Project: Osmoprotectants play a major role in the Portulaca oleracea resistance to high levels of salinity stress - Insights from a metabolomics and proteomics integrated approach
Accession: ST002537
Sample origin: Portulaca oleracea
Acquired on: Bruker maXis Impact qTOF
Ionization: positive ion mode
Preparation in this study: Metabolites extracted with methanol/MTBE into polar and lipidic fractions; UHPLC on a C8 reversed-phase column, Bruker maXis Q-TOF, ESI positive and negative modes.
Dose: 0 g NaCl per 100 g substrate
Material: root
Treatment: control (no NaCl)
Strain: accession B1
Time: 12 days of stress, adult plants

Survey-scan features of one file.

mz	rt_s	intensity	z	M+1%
191.1	45	3.2e3	-	-
81.0	45	3.1e3	-	-
143.0	45	2.5e3	-	-
96.0	45	2.3e3	-	-
80.5	45	7.0e3	-	-
141.0	45	6.4e3	-	-
99.0	45	5.3e3	-	-
91.5	45	5.0e3	-	-
108.6	45	4.3e3	-	-
158.0	45	3.6e3	-	-
166.1	45	3.2e3	-	-
83.0	45	2.5e3	-	-
203.1	45	4.8e3	-	-
159.0	46	5.1e3	-	-
160.0	46	3.0e3	-	-
177.0	46	2.4e3	-	-
142.0	47	5.4e3	-	-
84.1	48	3.1e3	-	-
156.0	49	2.7e3	-	-
274.9	50	1.2e4	-	-
206.9	50	4.9e3	-	-
426.8	50	4.0e3	-	-
510.8	50	3.2e3	-	-
442.8	50	2.6e3	-	-
494.8	50	2.5e3	-	-
276.9	50	2.5e3	-	-
290.8	50	1.2e4	-	-
122.9	50	8.0e3	-	-
292.8	50	4.4e3	-	-
179.0	53	3.7e3	-	-
219.0	53	2.5e3	-	-
219.0	54	5.0e3	-	-
203.1	54	4.4e3	-	-
106.0	55	2.5e3	-	-
181.1	55	4.4e3	-	-
104.1	56	2.4e4	-	-
134.0	56	3.4e3	-	-
335.1	56	6.8e3	-	-
147.1	56	4.9e3	-	-
130.0	57	1.1e4	-	-
305.1	57	5.3e3	-	-
99.0	57	2.2e4	-	-
141.1	57	3.0e3	-	-
261.0	57	2.8e3	-	-
258.1	59	4.6e3	-	-
102.1	59	2.4e3	-	-
148.1	59	7.6e3	-	-
85.0	60	2.4e3	-	-
145.0	61	5.8e3	-	-
163.1	61	7.0e3	-	-
180.1	62	3.1e3	-	-
127.0	62	3.0e3	-	-
198.1	62	8.0e3	-	-
224.1	64	6.3e3	-	-
262.0	65	2.5e3	-	-
152.1	66	2.4e3	-	-
138.1	68	6.7e3	-	-
189.0	68	2.8e3	-	-
251.1	70	3.5e3	-	-
286.1	70	3.1e3	-	-
93.1	70	3.2e3	-	-
255.1	70	3.0e3	-	-
396.0	71	3.5e3	-	-
360.1	71	3.8e4	1	17
702.3	71	1.5e4	1	34
180.1	71	4.8e3	-	-
259.1	71	4.5e3	-	-
523.2	71	2.9e3	-	-
163.1	72	5.3e4	1	8
325.1	72	3.2e4	1	15
289.1	72	1.1e4	1	18
85.0	72	9.1e3	-	-
343.1	72	7.1e3	-	-
738.2	72	4.1e3	1	48
307.1	72	3.5e3	-	-
271.1	72	2.3e3	-	-
145.0	72	3.6e4	1	7
127.0	72	2.2e4	1	8
97.0	72	7.5e3	-	-
685.2	72	2.5e3	-	-
198.1	72	4.0e3	-	-
505.2	72	2.5e3	-	-
109.0	72	2.4e3	-	-
224.1	74	1.2e4	1	21
365.1	84	5.5e3	-	-
278.0	86	3.3e3	-	-
322.0	87	2.7e3	-	-
278.0	87	3.1e3	-	-
343.1	101	2.5e3	-	-
394.0	153	3.5e3	-	-
215.0	154	7.1e3	-	-
175.0	154	7.0e3	-	-
139.0	154	2.9e3	-	-
193.0	154	3.6e3	-	-
439.0	154	2.6e3	-	-
129.0	154	4.2e3	-	-
438.0	154	3.3e3	-	-
407.0	155	2.9e3	-	-
157.0	155	2.5e3	-	-
210.1	155	4.9e3	-	-
147.0	155	3.2e3	-	-
103.1	161	2.5e3	-	-
187.0	165	2.9e3	-	-
227.0	166	3.9e3	-	-
222.1	166	5.2e3	-	-
180.1	188	2.6e3	-	-
121.1	204	6.1e3	-	-
180.1	209	3.3e3	-	-
137.1	218	2.3e3	-	-
224.1	287	2.8e4	1	16
102.1	294	3.3e3	-	-
268.1	318	2.4e3	-	-
194.1	323	8.4e3	-	-
344.1	330	2.4e3	-	-
348.1	353	2.4e3	-	-
182.1	357	2.3e3	-	-
151.1	358	3.0e3	-	-
164.1	365	6.8e4	1	10
180.1	365	7.7e3	-	-
136.1	365	5.4e3	-	-
186.1	365	3.4e3	-	-
316.1	376	5.3e3	1	33
195.1	381	2.6e3	-	-
482.2	384	2.5e3	-	-
622.2	385	2.9e3	-	-
370.0	389	3.6e3	-	-
180.1	389	3.5e3	-	-
330.2	389	2.4e3	-	-
263.1	392	3.3e3	-	-
334.1	392	3.5e4	1	16
155.1	392	9.1e3	-	-
650.3	392	2.8e3	-	-
339.1	392	1.1e4	1	18
137.1	392	7.6e3	-	-
355.1	392	5.4e3	-	-
655.2	392	3.7e3	-	-
317.1	392	3.7e3	-	-
281.1	392	3.1e3	-	-
686.2	393	2.7e3	-	-
252.2	395	2.7e3	-	-
300.1	403	1.1e4	1	19
482.2	407	3.9e3	-	-
239.1	408	3.8e3	-	-
332.1	413	2.7e3	-	-
205.1	416	2.6e3	-	-
188.1	416	1.1e4	1	13
286.1	422	2.8e4	1	21
272.1	424	3.2e3	-	-
195.1	430	2.4e3	-	-
283.2	431	5.8e3	-	-
223.1	431	2.3e3	-	-
409.1	445	3.2e3	-	-
327.2	447	2.9e3	-	-
333.1	452	7.5e3	-	-
721.2	452	3.5e3	-	-
350.1	453	2.0e5	1	17
192.0	453	1.4e4	1	16
191.1	453	7.6e3	-	-
388.1	453	4.5e3	-	-
305.1	453	2.5e3	-	-
699.2	453	2.1e4	1	40
106.1	453	1.9e4	1	11
160.0	453	1.4e4	-	-
174.1	453	1.4e4	1	13
372.1	453	8.0e3	1	18
211.1	453	2.4e3	-	-
318.1	456	8.8e3	1	21
149.0	467	6.3e3	-	-
121.1	477	6.0e3	-	-
382.1	498	5.5e3	1	28
268.1	502	3.1e3	-	-
195.1	502	2.8e3	-	-
223.1	503	3.7e3	-	-
206.1	519	3.0e3	-	-
267.1	528	3.0e3	-	-
237.1	534	5.7e3	-	-
219.1	535	5.9e3	-	-
194.1	645	2.6e3	-	-
418.2	671	4.4e3	-	-
173.2	684	2.7e3	-	-
226.2	696	1.6e4	1	19
84.1	721	9.8e3	-	-
203.0	725	2.3e3	-	-
142.0	734	3.1e3	-	-
186.0	743	2.6e3	-	-
228.2	754	5.9e3	-	-
343.3	755	2.7e3	-	-
250.2	755	3.5e3	-	-
175.1	755	3.1e3	-	-
211.2	756	3.3e3	-	-
193.2	756	3.2e3	-	-
102.1	760	3.6e3	-	-
158.2	766	3.8e3	-	-
114.0	768	2.6e3	-	-
96.5	775	2.3e3	-	-
256.3	777	3.4e3	-	-
87.0	779	1.0e4	-	-
98.5	780	4.4e3	-	-
118.1	785	1.1e4	-	-
318.3	787	2.3e3	-	-
